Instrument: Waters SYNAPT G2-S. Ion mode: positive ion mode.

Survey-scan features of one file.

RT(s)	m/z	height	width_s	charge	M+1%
23	316.3200	4.1e3	7	-	-
23	702.4976	4.0e3	9	1	65
23	93.0335	4.0e3	6	-	-
23	327.2011	4.0e3	8	-	-
23	652.4089	3.9e3	8	1	48
23	427.2214	3.8e3	7	1	44
23	521.2605	3.8e3	8	1	35
23	591.3530	3.8e3	8	1	43
23	91.0543	3.7e3	7	-	-
23	177.1120	3.6e3	10	-	-
23	360.9768	3.5e3	7	-	-
23	726.4462	3.5e3	7	-	-
23	365.2062	3.4e3	8	-	-
23	415.0411	3.2e3	7	-	-
23	530.2313	3.1e3	7	-	-
23	98.9614	3.0e3	11	-	-
23	311.1659	3.0e3	6	-	-
23	272.2940	2.8e3	7	-	-
23	395.2053	2.8e3	9	-	-
23	352.1922	2.7e3	7	-	-
23	746.5227	2.7e3	9	1	57
23	637.3030	2.7e3	8	1	55
23	460.2738	2.7e3	5	-	-
23	533.3146	2.6e3	8	-	-
23	332.3305	2.6e3	7	-	-
23	696.4355	2.6e3	7	1	44
23	509.3662	2.5e3	9	-	-
23	804.4868	2.5e3	8	1	56
23	770.4709	2.5e3	7	-	-
23	388.2526	2.4e3	7	-	-
23	281.0890	2.4e3	5	-	-
23	467.3565	2.4e3	5	-	-
23	89.0596	2.3e3	9	-	-
23	440.3568	2.3e3	7	-	-
23	217.1040	2.3e3	10	-	-
23	465.3405	2.3e3	7	-	-
23	194.9355	2.2e3	7	-	-
23	848.5116	2.2e3	8	-	-
23	453.2360	2.2e3	6	-	-
23	449.2028	2.2e3	8	-	-
23	665.3953	2.1e3	8	-	-
23	443.2661	2.0e3	9	-	-
23	511.2710	2.0e3	8	-	-
23	283.1736	2.0e3	8	-	-
23	221.1378	2.0e3	9	-	-
23	972.7149	2.0e3	7	-	-
23	621.3660	2.0e3	12	1	65
23	423.3293	1.9e3	8	-	-
23	549.4136	1.9e3	7	-	-
23	467.2448	1.9e3	9	-	-
23	365.1122	1.9e3	7	-	-
23	678.4764	1.9e3	7	-	-
23	740.4599	1.8e3	7	-	-
23	634.4511	1.8e3	9	-	-
23	105.0699	1.8e3	8	-	-
23	716.4352	1.8e3	8	-	-
23	265.2520	1.8e3	14	-	-
23	155.1062	1.8e3	7	-	-
23	340.2061	1.7e3	6	-	-
23	892.5389	1.7e3	11	1	59
23	165.0698	1.7e3	5	-	-
23	139.9878	1.7e3	12	-	-
23	790.5494	1.7e3	5	-	-
23	722.5043	1.7e3	9	-	-
23	534.3138	1.5e3	7	-	-
23	342.2357	1.5e3	8	-	-
23	325.2731	1.5e3	10	-	-
23	590.4240	1.5e3	7	-	-
23	141.9585	1.4e3	11	-	-
23	543.3390	1.4e3	5	-	-
23	497.1945	1.4e3	6	-	-
23	876.5270	1.3e3	5	-	-
23	421.3152	1.3e3	6	-	-
23	672.4086	1.3e3	7	-	-
23	411.2273	1.3e3	4	-	-
23	319.1651	1.2e3	7	-	-
23	832.5018	1.2e3	9	-	-
24	435.2242	1.3e5	8	1	26
24	451.1980	1.1e5	7	1	26
24	227.2001	2.8e4	8	1	17
24	708.5597	2.8e4	8	1	44
24	245.0778	2.7e4	7	1	12
24	341.3041	2.0e4	8	1	26
24	338.3409	1.9e4	9	1	24
24	387.0957	1.7e4	7	1	18
24	453.1663	1.4e4	8	1	28
24	309.2780	1.2e4	10	1	22
24	163.0387	1.0e4	5	-	-
24	437.1921	1.0e4	8	1	28
24	244.2630	7.6e3	7	-	-
24	547.3280	5.7e3	7	1	35
24	358.2264	5.6e3	7	1	25
24	503.3036	5.4e3	8	1	44
24	271.2625	5.4e3	5	-	-
24	326.2314	5.4e3	8	-	-
24	119.0855	4.7e3	8	-	-
24	443.2962	4.0e3	8	-	-
24	323.2248	3.9e3	9	-	-
24	381.2962	3.8e3	8	-	-
24	261.1301	3.8e3	8	-	-
24	427.3553	3.8e3	9	1	33
24	349.1825	3.6e3	6	-	-
24	307.0483	3.5e3	7	-	-
24	792.5642	3.5e3	7	1	45
24	537.2339	3.1e3	7	-	-
24	339.1977	3.0e3	8	-	-
24	305.1562	3.0e3	9	-	-
24	380.2235	3.0e3	7	-	-
24	635.3799	2.8e3	8	1	46
24	213.1019	2.6e3	7	-	-
24	384.2341	2.6e3	7	-	-
24	429.3710	2.6e3	9	-	-
24	311.2934	2.6e3	9	-	-
24	516.2421	2.5e3	8	-	-
24	641.4406	2.4e3	9	-	-
24	802.5814	2.4e3	9	-	-
24	647.4108	2.2e3	8	-	-
24	599.4329	2.1e3	7	-	-
24	511.3817	2.1e3	8	-	-
24	308.2208	2.0e3	7	-	-
24	836.5919	2.0e3	7	-	-
24	489.3350	1.9e3	5	-	-
24	305.1855	1.9e3	7	-	-
24	687.3764	1.8e3	5	-	-
24	417.0390	1.8e3	5	-	-
24	576.4818	1.8e3	10	-	-
24	679.4057	1.8e3	5	-	-
24	285.0934	1.8e3	9	-	-
24	709.4183	1.8e3	10	-	-
24	313.0139	1.8e3	5	-	-
24	593.4389	1.7e3	9	-	-
24	709.4657	1.7e3	6	-	-
24	687.4849	1.7e3	5	-	-
24	402.3559	1.6e3	8	-	-
24	166.0770	1.6e3	7	-	-
24	546.3985	1.6e3	4	-	-
24	167.9930	1.6e3	6	-	-
24	445.3120	1.6e3	6	-	-
24	266.1716	1.5e3	6	-	-
24	263.0805	1.5e3	9	-	-
24	368.4242	1.5e3	9	-	-
24	443.3508	1.5e3	6	-	-
24	555.2962	1.5e3	11	-	-
24	441.3181	1.4e3	9	-	-
24	744.4500	1.4e3	10	-	-
24	353.2651	1.4e3	6	-	-
24	123.0554	1.4e3	9	-	-
24	418.7986	1.3e3	4	-	-
24	681.4918	1.3e3	7	-	-
24	440.2096	1.3e3	4	-	-
24	409.1820	1.3e3	6	-	-
24	312.3251	1.3e3	6	-	-
24	130.9580	1.3e3	11	-	-
24	497.2344	1.3e3	8	-	-
24	325.2269	1.3e3	5	-	-
24	593.3624	1.2e3	6	-	-
24	251.1999	1.2e3	11	-	-
24	540.4606	1.2e3	6	-	-
24	95.0856	1.2e3	9	-	-
24	247.2410	1.2e3	9	-	-
24	476.1655	9.9e2	16	-	-
24	503.1481	9.8e2	19	-	-
24	724.5558	9.6e2	9	-	-
25	669.4887	9.6e3	7	1	57
25	313.2728	8.3e3	8	1	23
25	713.5148	8.2e3	7	1	65
25	757.5411	6.0e3	7	1	51
25	581.4368	5.6e3	7	1	38
25	487.3226	5.5e3	8	1	30
25	299.2938	5.5e3	6	-	-
25	531.3483	4.6e3	8	1	31
25	445.3659	3.7e3	8	1	40
25	801.5670	3.7e3	7	1	68
25	575.3751	3.7e3	8	-	-
25	393.2082	3.6e3	8	-	-
25	729.4895	3.6e3	6	1	52
25	481.2605	3.6e3	6	-	-
25	411.3611	3.5e3	9	1	39
25	773.5150	3.1e3	7	1	48
25	577.3909	3.1e3	5	-	-
25	525.2863	2.9e3	6	-	-
25	619.4023	2.7e3	6	-	-
25	845.5946	2.7e3	7	1	59
25	397.3810	2.4e3	12	-	-
25	569.3125	2.4e3	5	-	-
25	399.2704	2.3e3	8	-	-
25	553.3902	2.2e3	10	-	-
25	817.5416	2.2e3	7	-	-
25	621.4166	2.1e3	7	-	-
25	599.3234	2.1e3	8	-	-
25	597.4167	2.1e3	7	1	55
25	395.3658	2.1e3	9	-	-
25	613.3384	2.0e3	6	-	-
25	533.3638	2.0e3	6	-	-
25	250.1776	1.9e3	10	-	-
25	643.3488	1.8e3	9	-	-
25	284.2944	1.6e3	10	-	-
25	555.4090	1.6e3	8	-	-
25	615.4193	1.5e3	5	-	-
25	430.3878	1.5e3	14	-	-
